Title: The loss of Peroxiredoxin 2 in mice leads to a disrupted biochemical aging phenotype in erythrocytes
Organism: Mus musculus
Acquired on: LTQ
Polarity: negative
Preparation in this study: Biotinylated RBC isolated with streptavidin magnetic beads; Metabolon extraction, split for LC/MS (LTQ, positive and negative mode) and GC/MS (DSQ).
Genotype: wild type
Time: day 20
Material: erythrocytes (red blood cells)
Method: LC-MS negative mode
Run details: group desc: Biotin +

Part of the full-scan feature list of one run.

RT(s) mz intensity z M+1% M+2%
305 833.0 5.7e3 - - -
305 324.7 3.7e3 - - -
305 384.9 3.3e3 - - -
305 454.4 3.3e3 - - -
305 486.5 2.5e3 - - -
305 461.4 2.5e3 - - -
305 289.0 2.4e3 - - -
305 385.8 2.0e3 - - -
305 714.3 1.8e3 - - -
305 860.3 1.6e3 - - -
305 428.4 1.6e3 - - -
305 660.3 1.5e3 - - -
305 537.5 1.4e3 - - -
305 389.4 1.4e3 - - -
305 754.3 1.3e3 - - -
306 266.4 1.2e4 - - -
306 354.5 4.8e3 - - -
306 218.2 4.0e3 - - -
306 808.2 3.5e3 - - -
306 251.5 3.5e3 - - -
306 398.6 2.9e3 - - -
306 350.5 2.5e3 - - -
306 871.1 2.4e3 - - -
306 429.6 2.1e3 - - -
306 540.9 2.0e3 - - -
306 438.1 2.0e3 - - -
306 464.8 1.8e3 - - -
306 497.5 1.8e3 - - -
306 539.4 1.6e3 - - -
306 561.7 1.6e3 - - -
306 441.3 1.6e3 - - -
306 328.4 5.7e3 - - -
306 111.2 5.1e3 - - -
306 474.1 1.8e3 - - -
306 382.1 1.6e3 - - -
306 206.3 1.2e4 - - -
306 344.3 1.1e4 - - -
306 197.2 8.4e3 - - -
306 250.7 6.2e3 - - -
306 794.1 4.6e3 - - -
306 274.2 3.8e3 - - -
306 443.0 3.3e3 - - -
306 866.1 3.0e3 - - -
306 494.3 2.8e3 - - -
306 349.8 1.8e3 - - -
306 467.5 1.3e3 - - -
307 335.1 1.3e4 - - -
307 342.1 6.7e3 - - -
307 337.2 6.1e3 - - -
307 728.2 6.0e3 1 38 -
307 554.9 2.7e3 - - -
307 392.0 2.4e3 - - -
307 750.3 2.2e3 - - -
307 848.7 1.9e3 - - -
307 736.2 1.9e3 - - -
307 466.8 1.7e3 - - -
307 880.2 1.5e3 - - -
307 883.7 1.4e3 - - -
307 336.4 9.3e3 - - -
307 105.8 7.9e3 - - -
307 364.3 7.3e3 - - -
307 361.1 4.5e3 - - -
307 461.0 4.1e3 - - -
307 349.0 3.7e3 - - -
307 524.6 3.5e3 - - -
307 845.2 3.0e3 - - -
307 439.5 2.9e3 - - -
307 493.1 2.4e3 - - -
307 436.8 2.0e3 - - -
307 698.2 1.8e3 - - -
307 444.3 1.8e3 - - -
307 613.3 1.5e3 - - -
308 388.3 2.6e3 - - -
308 438.6 1.9e3 - - -
308 478.8 1.7e3 - - -
308 749.4 1.4e3 - - -
308 357.3 6.7e3 - - -
308 324.2 2.2e3 - - -
308 440.6 1.8e3 - - -
308 458.9 1.4e3 - - -
309 833.2 5.0e3 - - -
309 302.2 4.2e3 - - -
309 395.8 3.0e3 - - -
309 411.4 3.0e3 - - -
309 529.1 2.3e3 - - -
309 901.8 1.5e3 - - -
309 292.2 8.1e3 - - -
309 764.4 6.8e3 - - -
309 362.0 5.4e3 - - -
309 411.9 3.9e3 - - -
309 451.2 3.1e3 - - -
309 390.0 2.5e3 - - -
309 471.3 2.4e3 - - -
309 450.4 2.3e3 - - -
309 110.3 2.1e3 - - -
309 867.8 2.0e3 - - -
309 348.1 1.6e3 - - -
309 618.2 1.6e3 - - -
309 796.4 1.4e3 - - -
309 465.5 1.4e3 - - -
309 503.1 1.3e3 - - -
309 390.4 4.0e3 - - -
309 397.2 3.5e3 - - -
309 387.3 3.1e3 - - -
309 262.4 2.5e3 - - -
309 846.4 2.2e3 - - -
309 502.3 2.2e3 - - -
309 875.4 2.1e3 - - -
309 536.3 2.0e3 - - -
309 849.2 1.9e3 - - -
309 885.1 1.9e3 - - -
309 564.5 1.5e3 - - -
310 432.2 8.4e3 1 39 -
310 424.4 6.9e3 - - -
310 425.3 4.9e3 - - -
310 380.6 2.6e3 - - -
310 441.5 2.0e3 - - -
310 532.4 1.8e3 - - -
310 514.1 1.8e3 - - -
310 657.6 1.6e3 - - -
310 291.2 1.1e4 - - -
310 377.4 6.9e3 - - -
310 413.2 4.8e3 - - -
310 352.5 4.8e3 - - -
310 656.2 4.5e3 - - -
310 491.1 3.9e3 - - -
310 442.5 3.5e3 - - -
310 712.3 3.4e3 - - -
310 490.2 2.4e3 - - -
310 491.9 2.3e3 - - -
310 487.4 2.2e3 - - -
310 499.1 1.9e3 - - -
311 756.3 1.1e4 1 43 -
311 832.5 6.3e3 - - -
311 808.0 5.2e3 - - -
311 380.2 4.3e3 - - -
311 196.2 3.7e3 - - -
311 423.3 3.0e3 - - -
311 860.1 2.9e3 1 55 -
311 795.2 2.8e3 - - -
311 480.5 2.3e3 - - -
311 818.1 1.3e4 - - -
311 372.7 9.5e3 - - -
311 193.2 5.3e3 - - -
311 477.3 4.9e3 - - -
311 326.5 4.5e3 - - -
311 671.4 1.6e3 - - -
311 733.6 1.5e3 - - -
311 868.9 1.4e3 - - -
312 462.8 6.9e3 - - -
312 360.1 3.6e3 - - -
312 288.2 3.4e3 - - -
312 443.0 3.4e3 - - -
312 481.4 2.9e3 - - -
312 515.4 1.5e3 - - -
312 223.2 7.2e3 - - -
312 100.2 5.2e3 - - -
312 452.8 3.1e3 - - -
312 500.3 2.8e3 - - -
312 885.9 2.7e3 - - -
312 436.3 2.7e3 - - -
312 420.8 2.6e3 - - -
312 761.5 2.5e3 - - -
312 580.2 2.1e3 - - -
312 770.2 1.1e4 1 41 -
312 221.3 8.0e3 - - -
312 870.3 6.0e3 - - -
312 247.2 5.4e3 - - -
312 428.4 3.7e3 - - -
312 465.9 2.7e3 - - -
312 541.2 2.0e3 - - -
313 425.5 1.0e4 - - -
313 426.7 8.5e3 - - -
313 384.4 6.2e3 - - -
313 442.1 5.4e3 - - -
313 479.3 3.6e3 - - -
313 670.3 3.5e3 - - -
313 822.2 3.3e3 - - -
313 220.2 3.1e3 - - -
313 678.1 2.8e3 - - -
313 835.4 2.5e3 - - -
313 873.2 2.4e3 - - -
313 597.4 1.7e3 - - -
313 526.0 1.5e3 - - -
313 368.4 8.3e3 - - -
313 424.5 7.8e3 - - -
313 407.2 6.9e3 - - -
313 245.1 6.8e3 - - -
313 344.3 3.6e3 - - -
313 876.7 2.7e3 - - -
313 848.2 2.2e3 - - -
313 874.6 1.9e3 - - -
313 659.4 1.4e3 - - -
313 534.1 1.3e3 - - -
314 235.2 1.2e4 - - -
314 489.4 9.1e3 - - -
314 809.2 4.6e3 - - -
314 202.2 4.2e3 - - -
314 821.3 3.7e3 - - -
314 204.3 3.5e3 - - -
